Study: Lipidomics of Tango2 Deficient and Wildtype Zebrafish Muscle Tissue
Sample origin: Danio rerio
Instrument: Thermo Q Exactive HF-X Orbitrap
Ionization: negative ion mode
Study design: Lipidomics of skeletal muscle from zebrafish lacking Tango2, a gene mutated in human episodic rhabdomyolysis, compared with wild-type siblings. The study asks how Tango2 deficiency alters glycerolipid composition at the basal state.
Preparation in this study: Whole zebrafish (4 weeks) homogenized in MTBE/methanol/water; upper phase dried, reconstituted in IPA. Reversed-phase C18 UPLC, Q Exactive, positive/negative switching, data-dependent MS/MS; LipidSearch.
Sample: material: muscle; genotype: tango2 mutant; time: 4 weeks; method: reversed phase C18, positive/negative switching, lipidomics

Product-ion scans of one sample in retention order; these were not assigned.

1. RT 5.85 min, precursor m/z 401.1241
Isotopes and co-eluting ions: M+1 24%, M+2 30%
144.8710;0.04 145.8904;0.03 161.8939;0.07 162.8929;1.00 217.2156;0.03
217.2420;0.07 255.2336;0.06 313.1852;0.04 360.9933;0.05 401.1240;0.73

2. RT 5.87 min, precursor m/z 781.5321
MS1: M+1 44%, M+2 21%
65.0360;0.04 97.8554;0.05 152.1924;0.05 215.8786;0.16 215.9049;0.39
242.2178;0.05 267.2335;1.00 299.3008;0.05 513.2894;0.08 781.5247;0.24

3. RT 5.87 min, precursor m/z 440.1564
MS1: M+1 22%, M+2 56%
125.8726;0.27 126.8803;0.29 157.8624;0.07 158.8463;0.06 160.8417;0.06
184.8760;0.06 202.8873;0.15 216.2375;0.10 381.1064;1.00 440.1579;0.35

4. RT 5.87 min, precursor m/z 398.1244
96.9590;0.09 141.8671;0.09 158.8922;0.09 159.8932;1.00 216.2714;0.13
398.1241;0.76

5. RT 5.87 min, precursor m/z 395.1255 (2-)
60.7126;0.04 96.9590;0.06 156.8943;1.00 156.9546;0.05 216.2663;0.16
286.9939;0.04 314.9873;0.04 334.9941;0.03 374.9956;0.05 395.1252;0.77

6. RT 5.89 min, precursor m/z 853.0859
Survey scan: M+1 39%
213.0144;0.17 215.8656;0.91 549.9250;0.08 853.0884;1.00

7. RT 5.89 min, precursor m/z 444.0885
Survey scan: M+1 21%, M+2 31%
160.8415;0.05 162.8386;1.00 215.8768;0.04 385.1007;0.03 409.1198;0.02
444.0882;0.35

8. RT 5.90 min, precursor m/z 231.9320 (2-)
99.9249;0.50 100.9327;0.24 115.9198;0.34 116.9277;0.27 127.8695;1.00
143.9514;0.24 159.8593;0.27 175.9413;0.54 186.9348;0.23 187.9419;0.35

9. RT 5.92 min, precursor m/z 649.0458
213.0146;0.04 347.0113;0.03 387.0250;0.02 434.6778;0.02 435.0227;0.22
521.0248;0.02 575.5641;0.01 580.0535;0.03 629.0432;0.04 649.0458;1.00

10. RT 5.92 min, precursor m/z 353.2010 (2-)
79.9563;0.02 96.9591;0.34 97.9303;0.02 114.9333;0.06 122.9747;0.02
216.3940;0.04 216.4196;0.01 312.9893;0.02 332.9912;0.01 353.2014;1.00

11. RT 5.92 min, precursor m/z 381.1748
96.9591;0.49 99.9248;0.52 100.9328;0.17 115.9199;0.20 116.9277;0.86
125.8725;0.34 126.8803;1.00 208.0761;0.09 340.9890;0.11 381.1768;0.60

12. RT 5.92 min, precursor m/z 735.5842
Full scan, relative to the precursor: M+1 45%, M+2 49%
60.9216;0.49 60.9245;0.73 63.0944;0.40 227.1086;0.64 235.1573;0.43
304.9724;0.42 667.7025;0.57 701.5012;1.00

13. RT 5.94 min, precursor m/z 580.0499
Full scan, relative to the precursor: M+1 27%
218.9170;0.02 221.8440;0.01 367.0360;0.09 491.0428;0.02 511.0480;0.01
514.0542;0.01 530.0526;0.01 559.0364;0.02 560.0422;0.02 580.0502;1.00

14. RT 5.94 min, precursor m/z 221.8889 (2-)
162.8386;1.00 203.8321;0.03 221.8866;0.09

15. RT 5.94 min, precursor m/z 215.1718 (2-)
122.8936;0.02 125.8725;1.00 126.8802;0.08 157.8626;0.29 166.9918;0.03
170.8702;0.04 182.8595;0.10 194.9874;0.05

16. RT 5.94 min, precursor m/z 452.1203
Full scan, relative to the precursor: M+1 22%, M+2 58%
125.8725;1.00 126.8803;0.15 157.8625;0.32 170.8703;0.02 219.1083;0.04
372.1542;0.04 407.1224;0.59 432.0187;0.02 452.1199;0.05

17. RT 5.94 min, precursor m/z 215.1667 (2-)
122.8938;0.03 125.8725;1.00 126.8804;0.08 157.8626;0.29 166.9922;0.03
170.8703;0.05 182.8589;0.08 194.9875;0.06 219.0966;0.02

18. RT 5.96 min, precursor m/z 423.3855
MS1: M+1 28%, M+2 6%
123.8770;0.01 128.8768;0.01 141.8679;0.01 158.8927;0.08 159.8932;0.06
166.8329;0.02 363.3624;0.01 423.3854;1.00

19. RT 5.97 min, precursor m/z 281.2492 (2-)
60.7158;0.01 96.9592;0.02 216.2497;0.03 232.9837;0.01 240.9881;0.02
260.9983;0.02 281.2491;1.00

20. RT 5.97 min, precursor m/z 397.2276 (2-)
96.9591;0.33 99.9245;0.02 122.9746;0.02 158.8925;0.29 159.8933;0.09
216.8903;0.06 335.3323;0.03 376.9906;0.02 379.3200;0.02 397.2266;1.00

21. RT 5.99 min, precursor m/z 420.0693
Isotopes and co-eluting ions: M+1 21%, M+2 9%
162.8386;0.06 164.8356;1.00 420.0697;0.31

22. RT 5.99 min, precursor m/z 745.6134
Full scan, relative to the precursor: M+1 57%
136.9560;0.95 175.9674;0.94 255.7998;0.87 493.3204;1.00 589.7523;0.99

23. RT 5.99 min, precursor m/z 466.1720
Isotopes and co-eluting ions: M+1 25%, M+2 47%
96.9589;0.05 125.8723;0.19 126.8802;0.22 157.8622;0.04 184.8751;0.03
202.8870;0.09 215.9806;0.04 216.0070;0.08 407.1219;1.00 466.1720;0.43

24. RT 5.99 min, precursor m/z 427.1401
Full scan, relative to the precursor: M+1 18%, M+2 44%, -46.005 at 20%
80.9642;0.06 125.8724;0.15 127.8694;0.05 156.8946;0.06 161.8934;0.08
162.8929;1.00 215.9971;0.08 382.1095;0.09 395.1243;0.06 427.1397;0.81

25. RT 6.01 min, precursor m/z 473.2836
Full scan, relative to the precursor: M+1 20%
65.0270;0.01 87.0080;0.01 103.9190;0.01 205.1600;0.04 216.0349;0.05
216.0615;0.04 384.1961;0.01 452.9814;0.01 458.4720;0.01 473.2835;1.00

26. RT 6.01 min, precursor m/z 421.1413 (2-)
80.9642;0.16 139.8911;0.04 156.8943;1.00 156.9543;0.04 164.8357;0.51
165.8357;0.06 215.7907;0.11 215.8169;0.05 301.7023;0.04 421.1393;0.88

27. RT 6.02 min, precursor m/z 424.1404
123.8770;0.03 141.8676;0.16 142.8905;0.04 158.8926;0.10 159.8932;1.00
160.8920;0.02 215.8964;0.15 380.1507;0.02 424.1402;0.82

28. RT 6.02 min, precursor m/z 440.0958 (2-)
125.8727;0.04 126.8806;0.03 158.8462;1.00 159.8933;0.03 215.8723;0.02
215.8992;0.04 381.1061;0.14 405.1264;0.04 440.0957;0.33

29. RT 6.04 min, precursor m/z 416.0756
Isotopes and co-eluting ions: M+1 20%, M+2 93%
160.8416;1.00 381.1071;0.04 416.0760;0.34

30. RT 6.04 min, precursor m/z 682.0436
60.9275;0.12 143.0108;0.21 176.1433;0.05 213.0142;0.38 229.0098;0.05
301.7046;0.12 453.0333;1.00 626.5216;0.06 650.0479;0.05 682.0433;0.47

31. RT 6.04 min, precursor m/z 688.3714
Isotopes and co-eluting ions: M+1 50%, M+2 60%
77.9115;0.03 125.8729;0.11 126.8803;0.29 388.8910;0.03 407.1224;1.00
598.9175;0.03 608.5701;0.03 617.1363;0.03 642.9952;0.03 688.3719;0.56

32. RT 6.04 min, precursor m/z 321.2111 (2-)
60.6541;0.01 80.9642;0.01 96.9592;0.46 217.0884;0.05 252.9894;0.02
254.9867;0.01 260.9958;0.01 280.9851;0.02 300.9883;0.03 321.2113;1.00

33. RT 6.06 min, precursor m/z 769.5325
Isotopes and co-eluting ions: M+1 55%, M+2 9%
96.9593;0.04 180.2201;0.02 216.2241;0.24 239.9449;0.02 253.9753;0.03
255.2332;1.00 276.0397;0.03 277.8624;0.02 513.2886;0.08 769.5315;0.61

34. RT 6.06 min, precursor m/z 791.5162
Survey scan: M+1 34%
91.0931;0.09 96.9591;0.35 437.8956;0.09 513.2886;0.39 562.1056;0.09
566.5334;0.10 791.5130;1.00

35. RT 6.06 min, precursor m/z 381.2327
84.9377;0.13 96.9591;0.12 99.9249;0.48 100.9327;0.23 115.9198;0.15
116.9277;1.00 337.1840;0.06 369.1741;0.04 381.2329;0.40

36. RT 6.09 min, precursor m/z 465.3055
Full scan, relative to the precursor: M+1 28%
60.9272;0.03 96.9592;0.94 125.8725;0.06 126.8798;0.05 202.8867;0.03
301.7057;0.04 407.1220;0.22 465.3034;1.00

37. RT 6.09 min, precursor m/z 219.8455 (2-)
125.8725;0.03 129.8665;0.04 160.8416;0.99 201.8350;0.03 219.8455;1.00

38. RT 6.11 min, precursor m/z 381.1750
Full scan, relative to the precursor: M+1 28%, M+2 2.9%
84.9378;0.15 96.9591;0.10 99.9249;0.50 100.9327;0.25 115.9199;0.14
116.9277;1.00 319.1747;0.03 337.1857;0.07 369.1759;0.05 381.1756;0.88

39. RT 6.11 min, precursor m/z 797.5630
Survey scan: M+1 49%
281.2504;0.04 283.2649;1.00 513.2889;0.07 631.3985;0.04 797.5632;0.39

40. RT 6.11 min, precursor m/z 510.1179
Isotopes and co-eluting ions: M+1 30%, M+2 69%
160.8416;1.00 475.1477;0.03 510.1177;0.29

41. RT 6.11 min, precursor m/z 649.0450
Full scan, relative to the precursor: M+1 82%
60.9245;0.03 213.0137;0.04 347.0126;0.03 367.0166;0.02 387.0234;0.02
435.0235;0.21 521.0232;0.02 580.0481;0.02 629.0418;0.04 649.0457;1.00

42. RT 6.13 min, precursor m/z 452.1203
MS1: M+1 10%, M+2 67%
60.9265;0.03 125.8725;1.00 126.8803;0.16 157.8627;0.30 170.8705;0.02
372.1518;0.06 407.1223;0.61 432.0190;0.02 452.1144;0.06

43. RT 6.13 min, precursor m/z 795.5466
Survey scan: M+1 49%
96.9590;0.05 196.8303;0.04 215.1798;0.39 281.2491;1.00 295.1559;0.03
297.7149;0.03 300.1253;0.03 500.6888;0.03 513.2912;0.06 795.5459;0.40

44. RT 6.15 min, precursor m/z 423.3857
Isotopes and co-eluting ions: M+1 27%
141.8679;0.01 158.8924;0.14 159.8933;0.11 218.9235;0.05 321.3840;0.01
342.9819;0.01 362.9860;0.01 382.9990;0.02 402.9871;0.02 423.3857;1.00

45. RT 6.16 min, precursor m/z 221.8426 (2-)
162.8386;0.72 176.8369;0.02 203.8317;0.02 221.8425;1.00

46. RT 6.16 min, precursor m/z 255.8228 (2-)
219.8455;1.00 255.8229;0.02

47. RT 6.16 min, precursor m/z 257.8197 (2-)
219.8455;0.48 221.8425;1.00 257.8187;0.02

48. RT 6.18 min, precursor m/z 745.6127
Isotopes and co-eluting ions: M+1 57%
60.9272;1.00 72.9152;0.30 82.4338;0.26 100.7934;0.25 335.5064;0.30
702.3046;0.53

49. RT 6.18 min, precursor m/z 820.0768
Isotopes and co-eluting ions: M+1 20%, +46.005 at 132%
60.9298;0.26 215.0288;1.00 215.0554;0.80 631.5127;0.11 820.0762;0.84

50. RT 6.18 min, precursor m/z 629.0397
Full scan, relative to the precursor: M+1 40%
95.9105;0.02 100.0006;0.02 138.1702;0.01 345.3539;0.02 530.9092;0.02
609.0398;0.02 629.0391;1.00

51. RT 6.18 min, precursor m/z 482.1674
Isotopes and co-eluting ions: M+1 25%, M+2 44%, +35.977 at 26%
125.8723;0.46 126.8805;0.17 141.8668;0.08 155.8831;0.07 157.8624;0.12
168.8920;0.05 218.9897;0.09 219.0153;0.07 409.1379;1.00 462.0043;0.05

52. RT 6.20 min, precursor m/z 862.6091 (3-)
702.2911;1.00 1681.8367;0.72

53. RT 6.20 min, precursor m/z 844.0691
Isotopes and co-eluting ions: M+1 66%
60.9264;1.00 83.0051;0.34 216.8881;0.31 444.8719;0.38 497.1077;0.36
701.8787;0.60

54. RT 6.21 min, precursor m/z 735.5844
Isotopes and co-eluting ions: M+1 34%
60.9232;1.00 88.9865;0.43 227.1217;0.35 254.0774;0.36 291.2166;0.34
431.0161;0.45 701.8474;0.47

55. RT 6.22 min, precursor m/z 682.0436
92.9951;0.05 143.0105;0.22 160.8407;0.05 213.0145;0.33 239.0127;0.05
329.9456;0.04 453.0339;1.00 584.6489;0.04 650.0581;0.09 682.0446;0.56

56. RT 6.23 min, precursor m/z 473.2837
145.8286;0.02 162.8389;0.03 164.8360;0.13 188.9975;0.03 205.1590;0.02
207.7735;0.02 432.9871;0.03 473.2837;1.00

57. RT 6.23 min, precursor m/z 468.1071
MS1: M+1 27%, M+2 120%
96.9591;0.05 98.9549;0.05 127.8693;0.03 160.8417;1.00 301.7053;0.03
409.1195;0.05 433.1387;0.02 468.1057;0.29

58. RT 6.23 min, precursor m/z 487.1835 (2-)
60.7311;0.09 60.7340;0.08 65.0547;0.08 73.0397;0.80 162.2093;0.08
216.0724;0.23 216.0987;0.49 259.1066;1.00 467.0013;0.08 487.1844;0.68

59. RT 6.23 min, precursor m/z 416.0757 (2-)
60.7302;0.03 160.8417;1.00 162.8392;0.02 216.0614;0.03 216.0873;0.11
381.1042;0.04 416.0759;0.30

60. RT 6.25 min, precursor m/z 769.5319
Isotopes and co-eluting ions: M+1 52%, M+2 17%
60.9254;0.03 60.9284;0.03 96.9593;0.04 255.2332;1.00 456.7074;0.02
513.2896;0.05 702.1115;0.04 769.5302;0.44

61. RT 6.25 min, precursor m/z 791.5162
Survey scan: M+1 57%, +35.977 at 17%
96.9593;0.34 137.0725;0.05 215.9279;0.56 301.7024;0.08 493.7086;0.06
513.2907;0.37 791.5152;1.00

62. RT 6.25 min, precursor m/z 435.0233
125.8723;0.01 126.8804;0.02 152.9948;0.01 327.0054;0.02 347.0120;0.02
354.9808;0.01 374.9923;0.01 395.0082;0.01 415.0144;0.02 435.0233;1.00

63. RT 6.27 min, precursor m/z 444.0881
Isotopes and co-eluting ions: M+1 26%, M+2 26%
160.8414;0.09 162.8386;1.00 215.8818;0.07 409.1187;0.02 444.0881;0.34

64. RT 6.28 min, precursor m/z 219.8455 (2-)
60.9265;0.01 125.8720;0.01 129.8662;0.01 160.8416;0.18 166.8660;0.01
184.8767;0.02 201.8348;0.03 201.8797;0.01 202.8868;0.01 219.8454;1.00

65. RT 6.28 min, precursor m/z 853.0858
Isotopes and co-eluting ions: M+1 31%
60.9235;0.25 95.0117;0.12 213.0148;0.15 281.2497;0.28 331.8402;0.12
430.3847;0.14 479.3183;0.13 701.6980;0.21 795.5464;0.20 853.0912;1.00

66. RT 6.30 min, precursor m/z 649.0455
213.0159;0.02 219.0002;0.08 226.9968;0.02 264.2199;0.02 347.0134;0.03
387.0211;0.03 435.0229;0.19 580.0541;0.02 629.0391;0.04 649.0460;1.00

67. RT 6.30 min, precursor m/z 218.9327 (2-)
160.8416;1.00 170.9871;0.13 174.9896;0.19 175.0374;0.09 178.9928;0.16
190.9914;0.08 198.9825;0.14 199.0006;0.14 201.8354;0.17 215.4111;0.42

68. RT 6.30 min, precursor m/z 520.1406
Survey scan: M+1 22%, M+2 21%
125.8726;0.20 127.8699;0.46 128.8776;0.21 159.8595;0.11 162.8387;0.18
216.1488;0.92 301.7046;0.12 409.1393;0.33 411.1359;1.00 500.0138;0.13

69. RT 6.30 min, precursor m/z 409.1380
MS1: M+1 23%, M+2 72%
60.9272;0.03 125.8723;0.19 126.8803;0.50 128.8778;0.03 157.8631;0.03
283.2646;0.02 348.9920;0.02 368.9881;0.02 388.9856;0.02 409.1378;1.00

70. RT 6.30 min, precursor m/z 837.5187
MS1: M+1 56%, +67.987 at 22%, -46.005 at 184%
60.9223;0.42 60.9257;0.39 64.9408;0.22 76.9184;0.22 255.2330;1.00
301.7077;0.57 416.1948;0.20 482.0438;0.23 701.6644;0.41 769.5293;0.72

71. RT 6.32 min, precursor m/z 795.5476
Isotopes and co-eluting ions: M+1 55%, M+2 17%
96.9589;0.06 197.8598;0.02 201.9972;0.02 215.1734;0.33 280.7448;0.02
281.2491;1.00 283.2308;0.02 513.2894;0.09 791.6812;0.02 795.5475;0.36

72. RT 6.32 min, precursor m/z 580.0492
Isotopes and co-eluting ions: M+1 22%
60.9301;0.01 60.9331;0.01 215.1280;0.01 215.1617;0.07 215.1953;0.02
367.0351;0.09 491.0482;0.03 559.0317;0.02 560.0443;0.03 580.0503;1.00

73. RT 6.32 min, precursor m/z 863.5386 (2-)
213.0125;0.42 224.9223;0.36 232.6380;0.32 289.8185;0.30 301.6561;0.86
435.0186;1.00 650.0460;0.45 703.0107;0.42

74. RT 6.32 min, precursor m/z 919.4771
78.9582;0.17 81.9575;0.09 152.9955;1.00 234.9319;0.08 248.7441;0.09
345.3081;0.09 431.2259;0.12 451.0653;0.08 542.2674;0.08

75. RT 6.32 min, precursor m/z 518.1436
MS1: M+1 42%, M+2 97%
125.8724;0.37 126.8805;0.12 157.8632;0.07 160.8415;0.09 162.8391;0.13
243.9383;0.05 409.1376;1.00 482.1669;0.09

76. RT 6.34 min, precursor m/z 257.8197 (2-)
219.8456;0.49 221.8425;1.00 257.8186;0.02

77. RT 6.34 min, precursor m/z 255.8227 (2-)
215.9604;0.03 219.8456;1.00

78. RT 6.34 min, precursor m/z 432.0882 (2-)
60.7445;0.02 160.8418;0.04 162.8387;1.00 215.9635;0.07 215.9898;0.05
231.0760;0.03 232.0795;0.02 412.0126;0.03 432.0887;0.40

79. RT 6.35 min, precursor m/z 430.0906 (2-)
148.9088;0.02 160.8416;1.00 219.0201;0.05 395.1213;0.03 430.0905;0.34

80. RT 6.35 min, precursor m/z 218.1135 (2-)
127.8695;1.00 128.8772;0.08 158.8465;0.15 159.8596;0.28 172.8676;0.04
174.9895;0.09 178.9931;0.05 181.8968;0.07 198.9816;0.05 198.9995;0.05

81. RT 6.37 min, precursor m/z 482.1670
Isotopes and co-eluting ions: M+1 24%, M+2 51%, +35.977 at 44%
60.9277;0.04 125.8725;0.50 126.8803;0.20 141.8676;0.02 155.8835;0.05
157.8627;0.13 168.8904;0.07 301.7088;0.02 409.1378;1.00 482.1682;0.03

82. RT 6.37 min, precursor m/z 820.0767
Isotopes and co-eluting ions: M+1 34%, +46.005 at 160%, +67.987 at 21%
70.1545;0.16 73.7174;0.21 83.2311;0.18 104.3086;0.17 129.9574;0.19
219.0788;0.83 820.0844;1.00

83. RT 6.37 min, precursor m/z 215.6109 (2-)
122.8933;0.04 125.8725;1.00 126.8802;0.08 157.8625;0.30 166.9922;0.07
170.8703;0.04 182.8593;0.04 194.9871;0.08 197.1176;0.04 219.0995;0.03

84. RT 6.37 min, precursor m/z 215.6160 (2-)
60.9309;0.05 122.8938;0.03 125.8725;1.00 126.8804;0.06 153.1274;0.04
157.8626;0.27 166.9926;0.06 170.8705;0.04 182.8593;0.06 194.9885;0.09

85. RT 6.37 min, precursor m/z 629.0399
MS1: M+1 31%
60.9279;0.04 215.0294;0.26 304.7550;0.02 609.0344;0.03 629.0396;1.00

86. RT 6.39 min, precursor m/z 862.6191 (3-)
301.6537;1.00 702.3230;0.77

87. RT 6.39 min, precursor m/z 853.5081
77.9858;0.11 112.9958;0.12 144.8712;0.12 213.0158;0.20 219.0065;0.39
251.7647;0.12 281.2491;1.00 428.8510;0.11 513.2935;0.14 795.5446;0.40

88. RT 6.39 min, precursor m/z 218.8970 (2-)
158.8928;0.08 160.8416;1.00 170.9872;0.08 174.9892;0.30 175.0371;0.10
178.9930;0.21 190.9923;0.10 198.9820;0.16 199.0000;0.19 201.8341;0.15

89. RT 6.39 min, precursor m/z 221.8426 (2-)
60.9276;0.01 162.8387;0.25 176.8369;0.03 186.8731;0.01 202.8872;0.01
203.8318;0.03 203.8761;0.01 204.8837;0.01 219.8458;0.01 221.8425;1.00

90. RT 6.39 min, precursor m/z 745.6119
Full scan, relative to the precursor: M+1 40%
60.9224;1.00 60.9258;0.86 80.9498;0.39 94.9402;0.47 162.8386;0.68
239.3040;0.46 300.7371;0.66 702.0798;0.67

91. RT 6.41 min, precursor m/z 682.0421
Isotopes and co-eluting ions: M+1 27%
60.9276;0.12 143.0107;0.19 160.8407;0.06 194.8811;0.04 213.0148;0.32
229.0082;0.06 239.0122;0.05 453.0341;1.00 650.0508;0.06 682.0446;0.49

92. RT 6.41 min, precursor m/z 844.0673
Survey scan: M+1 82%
140.9489;1.00 160.8441;0.98 253.0845;0.96 711.9399;0.95

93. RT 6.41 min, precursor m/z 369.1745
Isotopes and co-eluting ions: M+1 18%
60.9280;0.10 84.9380;0.10 99.9250;0.46 100.9328;0.15 115.9200;0.18
116.9277;1.00 325.1873;0.05 328.9879;0.14 348.9948;0.11 369.1741;0.91

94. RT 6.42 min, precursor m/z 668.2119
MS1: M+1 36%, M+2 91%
69.9508;0.04 74.0566;0.03 81.9774;0.04 160.8416;1.00 187.8782;0.04
416.0774;0.08 668.2081;0.19

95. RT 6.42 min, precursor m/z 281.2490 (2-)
60.6252;0.03 212.9958;0.02 216.9882;0.02 217.6775;0.11 221.0042;0.03
232.9816;0.03 240.9888;0.18 252.9890;0.02 260.9987;0.13 281.2490;1.00

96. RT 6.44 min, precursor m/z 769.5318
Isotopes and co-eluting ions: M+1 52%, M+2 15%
96.9590;0.04 255.2332;1.00 513.2880;0.08 769.5326;0.42

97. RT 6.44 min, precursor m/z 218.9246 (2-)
160.8416;1.00 170.9868;0.08 174.9897;0.21 178.9926;0.13 190.9920;0.07
198.9816;0.10 198.9994;0.15 201.8352;0.11 215.9285;0.12 215.9555;0.12

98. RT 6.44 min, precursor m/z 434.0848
162.8385;0.07 164.8356;1.00 397.1155;0.03 399.1176;0.02 414.0189;0.02
434.0861;0.37

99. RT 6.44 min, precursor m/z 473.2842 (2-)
60.7796;0.06 97.3220;0.02 104.1285;0.03 162.8118;0.02 188.9986;0.03
205.1608;0.03 215.6540;0.24 432.9844;0.02 452.9966;0.04 473.2833;1.00

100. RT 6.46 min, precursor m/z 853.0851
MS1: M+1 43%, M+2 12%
140.0800;0.12 213.0139;0.26 215.8669;0.74 215.8937;0.52 232.8121;0.12
254.8544;0.12 281.2485;0.41 591.3621;0.14 795.5436;0.20 853.0906;1.00

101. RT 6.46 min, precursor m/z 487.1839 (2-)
55.3159;0.08 60.7916;0.16 73.0397;0.72 85.0401;0.08 160.8422;0.10
173.0581;0.07 215.5806;0.76 259.1066;1.00 447.0067;0.08 487.1842;0.63

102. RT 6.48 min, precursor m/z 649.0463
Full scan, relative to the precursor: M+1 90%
213.0142;0.02 216.1358;0.08 216.1618;0.05 347.0096;0.02 367.0201;0.03
387.0261;0.02 435.0235;0.23 580.0473;0.02 629.0342;0.03 649.0465;1.00

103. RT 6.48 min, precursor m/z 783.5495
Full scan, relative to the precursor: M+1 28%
269.2484;1.00 393.7372;0.09 404.0528;0.09 513.2887;0.12 598.4763;0.09
783.5512;0.49

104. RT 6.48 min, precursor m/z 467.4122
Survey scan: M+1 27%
96.9590;0.08 125.8727;0.04 160.8412;0.17 215.9202;0.19 215.9465;0.20
405.4107;0.33 422.7448;0.04 431.9276;0.04 449.4003;0.40 467.4111;1.00

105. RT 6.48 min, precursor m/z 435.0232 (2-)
126.8805;0.03 152.9950;0.01 164.8357;0.08 165.8359;0.01 215.9077;0.01
215.9332;0.05 327.0052;0.02 347.0099;0.02 415.0150;0.02 435.0235;1.00

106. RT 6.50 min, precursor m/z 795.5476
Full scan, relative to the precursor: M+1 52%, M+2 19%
96.9589;0.03 215.1724;0.35 235.2500;0.03 281.2491;1.00 281.2844;0.05
394.9124;0.03 513.2923;0.09 589.2835;0.03 665.4199;0.03 795.5439;0.41

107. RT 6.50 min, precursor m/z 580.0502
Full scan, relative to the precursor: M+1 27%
60.9323;0.01 215.1041;0.01 215.1327;0.02 215.1654;0.06 367.0364;0.08
452.0263;0.01 491.0489;0.02 559.0338;0.02 560.0416;0.02 580.0500;1.00

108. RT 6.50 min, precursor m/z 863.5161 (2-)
173.3179;0.35 204.0722;0.34 242.8762;0.35 435.0194;1.00 475.0319;0.38
488.1019;0.37 650.0530;0.49 703.0836;0.39

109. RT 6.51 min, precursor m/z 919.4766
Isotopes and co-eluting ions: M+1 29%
78.9582;0.25 87.9817;0.09 127.9605;0.09 152.9953;1.00 277.2139;0.10
301.7061;0.18 372.3202;0.09 431.2204;0.10 534.9489;0.09 702.2314;0.12

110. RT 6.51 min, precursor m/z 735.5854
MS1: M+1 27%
60.9245;0.94 227.1084;0.84 277.2188;0.77 278.2208;0.54 301.7026;1.00
319.3470;0.36 358.1524;0.38 702.2359;0.57

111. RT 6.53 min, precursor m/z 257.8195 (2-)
219.8454;0.47 221.8424;1.00 257.8190;0.03

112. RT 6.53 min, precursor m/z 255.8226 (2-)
219.8454;1.00

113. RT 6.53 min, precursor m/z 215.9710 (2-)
61.9874;0.05 89.4261;0.02 125.8725;1.00 126.8802;0.07 156.8940;0.03
157.8625;0.25 170.8703;0.04 172.9926;0.06 184.8582;0.03 219.0748;0.10

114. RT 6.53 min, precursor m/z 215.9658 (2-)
60.5732;0.02 61.9874;0.04 122.8931;0.02 125.8724;1.00 126.8803;0.08
157.8624;0.29 170.8705;0.04 172.9931;0.05 219.0714;0.06

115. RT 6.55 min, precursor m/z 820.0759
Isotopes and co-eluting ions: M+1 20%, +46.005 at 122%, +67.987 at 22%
60.9302;0.24 60.9332;0.12 168.0886;0.11 215.0291;1.00 215.0555;0.70
250.9490;0.11 584.2493;0.14 820.0746;0.76

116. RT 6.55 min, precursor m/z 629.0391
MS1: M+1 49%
51.0404;0.02 64.8854;0.02 175.7828;0.02 182.1378;0.02 609.0248;0.02
629.0392;1.00

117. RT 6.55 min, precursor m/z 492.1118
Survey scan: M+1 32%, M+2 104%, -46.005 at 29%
60.9286;0.13 96.9592;0.52 162.8386;0.08 184.8768;0.09 202.8430;0.16
202.8867;0.10 220.8534;1.00 221.8428;0.37 456.1334;0.60 492.1124;0.10

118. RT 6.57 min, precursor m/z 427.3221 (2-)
80.9640;0.04 158.8464;0.04 218.0837;0.13 346.9964;0.03 366.9953;0.03
371.2957;0.05 381.3188;0.03 406.9986;0.03 409.3089;0.05 427.3222;1.00
